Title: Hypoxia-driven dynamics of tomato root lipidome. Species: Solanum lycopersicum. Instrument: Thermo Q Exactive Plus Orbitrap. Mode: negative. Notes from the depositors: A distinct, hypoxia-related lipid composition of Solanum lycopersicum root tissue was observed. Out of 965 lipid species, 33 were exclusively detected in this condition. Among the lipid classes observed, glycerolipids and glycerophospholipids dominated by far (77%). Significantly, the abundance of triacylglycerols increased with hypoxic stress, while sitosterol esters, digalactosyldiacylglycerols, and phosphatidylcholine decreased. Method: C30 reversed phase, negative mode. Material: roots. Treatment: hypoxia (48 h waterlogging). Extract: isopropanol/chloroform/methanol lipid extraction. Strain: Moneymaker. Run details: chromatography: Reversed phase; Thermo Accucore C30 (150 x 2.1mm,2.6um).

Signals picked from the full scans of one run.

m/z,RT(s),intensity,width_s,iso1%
112.9460,2171,2.0e5,5,-
112.9802,2175,2.4e5,21,-
138.0184,2178,1.7e5,160,-
112.9449,2181,2.2e5,7,-
112.9875,2185,2.3e5,301,-
103.0386,2191,1.7e5,113,-
112.9464,2195,1.7e5,4,-
158.9898,2196,1.0e5,89,-
112.9804,2200,2.5e5,26,-
113.0227,2200,2.5e5,13,-
300.0676,2206,1.1e5,481,-
112.9803,2207,2.7e5,23,-
162.8924,2207,1.5e5,306,-
112.9459,2212,2.2e5,19,-
113.0229,2220,2.6e5,9,-
112.9799,2222,2.4e5,9,-
156.8937,2222,9.6e4,274,-
112.9444,2223,1.8e5,10,-
134.8933,2231,4.8e5,6,-
112.9802,2232,2.4e5,19,-
112.9457,2232,2.3e5,10,-
113.0217,2232,1.0e5,4,-
113.0229,2236,2.8e5,9,-
112.9806,2236,2.1e5,17,-
112.9802,2241,2.2e5,13,-
234.9235,2241,7.0e4,162,-
112.9459,2242,2.2e5,9,-
113.0239,2242,2.0e5,9,-
134.8934,2247,4.7e5,15,-
158.9898,2247,1.0e5,48,-
272.0194,2247,8.3e4,190,-
100.9447,2250,1.2e5,558,-
158.8921,2251,6.1e4,34,-
112.9803,2253,2.7e5,20,-
134.8934,2256,4.7e5,21,-
112.9448,2256,2.4e5,13,-
112.9804,2258,2.4e5,17,-
112.9802,2263,2.5e5,24,-
112.9454,2263,2.4e5,13,-
520.9099,2269,1.7e5,216,-
134.8934,2272,4.6e5,13,-
113.0229,2273,2.6e5,12,-
100.9245,2274,1.3e5,83,-
134.8936,2283,4.0e5,8,-
113.0220,2287,1.7e5,6,-
112.9448,2288,2.3e5,14,-
119.1064,2290,1.2e5,660,-
459.8863,2291,9.0e4,121,-
113.0229,2293,2.6e5,11,-
158.9898,2293,9.7e4,47,-
112.9803,2294,2.5e5,45,-
134.8934,2298,4.9e5,14,-
112.9456,2299,2.2e5,16,-
164.8944,2302,7.9e4,19,-
249.9778,2302,7.0e4,197,-
230.9313,2303,4.8e5,9,-
238.9319,2303,3.4e5,11,-
232.9296,2303,3.3e5,9,-
235.9307,2303,3.2e5,10,-
100.9245,2303,3.2e5,8,-
162.8924,2303,2.3e5,35,-
204.9397,2303,2.2e5,27,-
159.8928,2303,2.1e5,13,-
113.0239,2303,1.9e5,14,-
202.9390,2303,1.9e5,11,-
160.8916,2303,1.7e5,47,-
201.9401,2303,1.5e5,18,-
452.9228,2303,1.4e5,6,-
198.9410,2303,1.3e5,71,-
156.8937,2303,1.3e5,35,-
206.9419,2303,1.1e5,9,-
203.9403,2303,1.0e5,11,-
161.8929,2303,9.7e4,20,-
158.8920,2303,9.3e4,17,-
192.8896,2303,9.3e4,20,-
186.8872,2303,9.2e4,20,-
200.9394,2303,8.4e4,56,-
128.9582,2305,4.4e5,8,-
114.9884,2305,1.8e5,669,-
328.9038,2305,1.4e5,4,-
264.9345,2305,9.7e4,4,-
127.0363,2305,7.8e4,9,-
157.0107,2305,7.7e4,10,-
396.8912,2305,6.9e4,9,-
196.9463,2305,6.5e4,7,-
101.9323,2306,4.1e5,8,8
260.9162,2306,3.2e5,6,-
261.9141,2306,3.2e5,8,-
329.9014,2306,1.3e5,8,-
343.9949,2306,1.2e5,6,-
262.9117,2306,1.1e5,6,-
144.9152,2306,9.6e4,21,-
115.9405,2306,6.8e4,18,-
131.9143,2308,4.1e5,8,13
176.9124,2308,2.2e5,12,-
160.9781,2308,1.1e5,22,-
226.9625,2308,1.0e5,11,-
160.9900,2308,7.4e4,25,-
312.8362,2310,3.5e5,8,21
184.8889,2310,1.7e5,26,-
